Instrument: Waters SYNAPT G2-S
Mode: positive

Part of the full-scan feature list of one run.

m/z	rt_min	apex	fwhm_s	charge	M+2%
165.091	2.22	2.9e3	6	-	-
134.097	2.22	2.7e3	3	-	-
355.172	2.22	2.7e3	6	-	-
463.255	2.22	2.5e3	17	-	-
265.105	2.22	2.3e3	8	-	-
141.091	2.22	1.7e3	5	-	-
132.102	2.22	1.6e3	5	-	-
151.076	2.22	1.5e3	5	-	-
209.128	2.22	1.4e3	4	-	-
170.118	2.22	1.3e3	5	-	-
123.081	2.22	1.3e3	8	-	-
421.148	2.22	1.2e3	5	-	-
221.130	2.22	1.1e3	6	-	-
387.124	2.22	1.0e3	8	-	-
211.095	2.22	8.9e2	16	-	-
272.092	2.22	8.0e2	9	-	-
327.193	2.22	5.4e2	6	-	-
231.102	2.22	5.1e2	17	-	-
1083.448	2.22	4.8e2	11	-	-
203.106	2.22	4.6e2	12	-	-
684.213	2.24	6.0e3	4	-	-
133.102	2.24	3.3e3	8	-	-
193.122	2.24	2.7e3	4	-	-
160.076	2.24	2.5e3	5	-	-
207.100	2.24	2.5e3	7	-	-
251.126	2.24	2.4e3	4	-	-
193.086	2.24	2.3e3	5	-	-
225.160	2.24	1.8e3	4	-	-
315.124	2.24	1.7e3	4	-	-
371.132	2.24	1.4e3	11	-	-
175.112	2.24	1.4e3	5	-	-
344.152	2.24	1.4e3	3	-	-
161.097	2.24	1.1e3	48	-	-
323.158	2.24	7.5e2	5	-	-
159.117	2.24	7.2e2	33	-	-
204.138	2.24	5.9e2	6	-	-
113.964	2.24	3.9e2	7	-	-
223.095	2.25	3.6e3	4	-	-
345.151	2.25	3.2e3	3	-	-
307.115	2.25	3.2e3	4	-	-
176.107	2.25	2.9e3	3	-	-
301.121	2.25	2.5e3	4	-	-
297.167	2.25	1.5e3	6	-	-
152.107	2.25	1.3e3	6	-	-
204.103	2.25	9.5e2	10	-	-
156.066	2.25	9.1e2	5	-	-
248.129	2.25	8.4e2	5	-	-
338.087	2.25	6.3e2	10	-	-
265.142	2.25	4.5e2	12	-	-
373.148	2.27	3.8e3	4	-	-
184.097	2.27	3.6e3	5	-	-
197.117	2.27	1.8e3	5	-	-
423.167	2.27	1.6e3	4	-	-
189.113	2.27	1.5e3	6	-	-
164.038	2.27	1.4e3	3	-	-
297.076	2.27	1.3e3	5	-	-
285.076	2.27	1.2e3	9	-	-
263.089	2.27	1.2e3	7	-	-
247.095	2.27	1.1e3	5	-	-
293.136	2.27	1.1e3	7	-	-
316.122	2.27	9.0e2	18	-	-
253.105	2.27	7.9e2	25	-	-
237.124	2.27	6.0e2	5	-	-
254.138	2.27	5.9e2	21	-	-
309.167	2.27	4.8e2	59	-	-
224.038	2.29	6.7e3	3	-	-
179.082	2.29	6.5e3	3	-	-
351.138	2.29	6.4e3	4	1	-
266.138	2.29	4.3e3	4	1	-
306.131	2.29	3.8e3	4	-	-
215.084	2.29	2.9e3	4	-	-
153.090	2.29	2.5e3	7	-	-
118.066	2.29	2.0e3	5	-	-
344.207	2.29	1.8e3	6	-	-
122.028	2.29	1.4e3	7	-	-
274.108	2.29	1.2e3	6	-	-
165.127	2.29	1.1e3	4	-	-
283.114	2.29	7.1e2	10	-	-
503.123	2.31	4.9e3	5	-	-
357.152	2.31	3.2e3	4	-	-
187.087	2.31	3.0e3	3	-	-
239.126	2.31	2.5e3	4	-	-
212.128	2.31	1.4e3	6	-	-
280.115	2.31	1.0e3	13	-	-
181.123	2.31	7.8e2	8	-	-
145.030	2.31	7.7e2	10	-	-
464.257	2.31	7.1e2	22	-	-
290.101	2.31	6.3e2	9	-	-
225.149	2.31	6.0e2	14	-	-
226.106	2.31	5.3e2	7	-	-
139.039	2.31	5.1e2	10	-	-
249.110	2.32	3.4e3	4	-	-
452.155	2.32	3.2e3	3	-	-
167.070	2.32	1.5e3	6	-	-
159.092	2.32	1.1e3	5	-	-
259.109	2.32	1.1e3	7	-	-
120.045	2.32	1.1e3	3	-	-
337.161	2.32	6.6e2	23	-	-
325.105	2.32	4.2e2	11	-	-
126.066	2.34	3.5e3	3	-	-
